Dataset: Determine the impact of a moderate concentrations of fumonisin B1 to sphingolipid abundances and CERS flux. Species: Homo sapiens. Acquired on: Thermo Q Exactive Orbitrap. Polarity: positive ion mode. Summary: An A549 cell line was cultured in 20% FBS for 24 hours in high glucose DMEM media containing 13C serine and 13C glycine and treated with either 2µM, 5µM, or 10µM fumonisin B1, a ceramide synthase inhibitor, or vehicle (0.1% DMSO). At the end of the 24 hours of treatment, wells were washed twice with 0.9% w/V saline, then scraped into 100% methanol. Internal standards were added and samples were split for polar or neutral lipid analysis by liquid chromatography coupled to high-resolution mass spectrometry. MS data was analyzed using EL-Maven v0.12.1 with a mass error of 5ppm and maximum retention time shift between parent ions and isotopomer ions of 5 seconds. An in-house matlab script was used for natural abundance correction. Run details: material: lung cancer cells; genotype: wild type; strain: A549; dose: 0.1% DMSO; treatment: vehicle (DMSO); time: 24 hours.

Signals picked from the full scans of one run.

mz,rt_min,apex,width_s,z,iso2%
828.642,12.25,1.5e6,5,-,-
1428.080,12.25,1.5e6,4,1,43
1435.095,12.25,9.7e5,3,1,53
563.576,12.25,4.6e5,3,-,-
1422.127,12.25,4.1e5,4,-,-
1470.131,12.25,4.0e5,5,-,-
874.632,12.25,4.0e5,10,-,-
782.546,12.25,3.4e5,3,-,-
779.335,12.25,3.3e5,3,-,-
1488.136,12.25,1.4e6,5,1,87
1462.122,12.25,1.2e6,6,1,61
1446.130,12.25,1.1e6,4,1,-
797.652,12.25,1.1e6,6,1,-
646.582,12.25,8.7e5,5,1,-
835.488,12.25,5.7e5,5,1,-
1446.086,12.25,5.4e5,11,1,-
462.298,12.25,4.9e5,3,-,-
1527.155,12.25,4.2e5,6,-,-
503.431,12.25,3.7e5,5,-,-
1466.186,12.25,3.2e5,4,-,-
1472.100,12.26,1.4e6,7,1,-
1636.617,12.26,1.2e6,4,1,-
1490.190,12.26,1.1e6,5,1,-
364.261,12.26,9.7e5,7,-,-
802.575,12.26,9.0e5,5,-,-
1521.206,12.26,7.3e5,5,1,-
339.289,12.26,7.2e5,6,-,-
1619.593,12.26,7.1e5,5,-,-
1757.541,12.26,6.6e5,4,-,-
1575.248,12.26,6.4e5,4,1,-
371.315,12.26,6.2e5,33,-,-
1641.574,12.26,5.3e5,4,-,-
692.634,12.26,5.2e5,9,-,-
489.416,12.26,5.0e5,18,-,-
696.651,12.26,4.0e5,5,-,-
580.496,12.27,1.9e6,4,1,-
332.321,12.27,1.9e6,5,1,-
827.664,12.27,1.6e6,6,1,-
1502.153,12.27,9.1e5,5,1,-
808.622,12.27,8.7e5,6,1,-
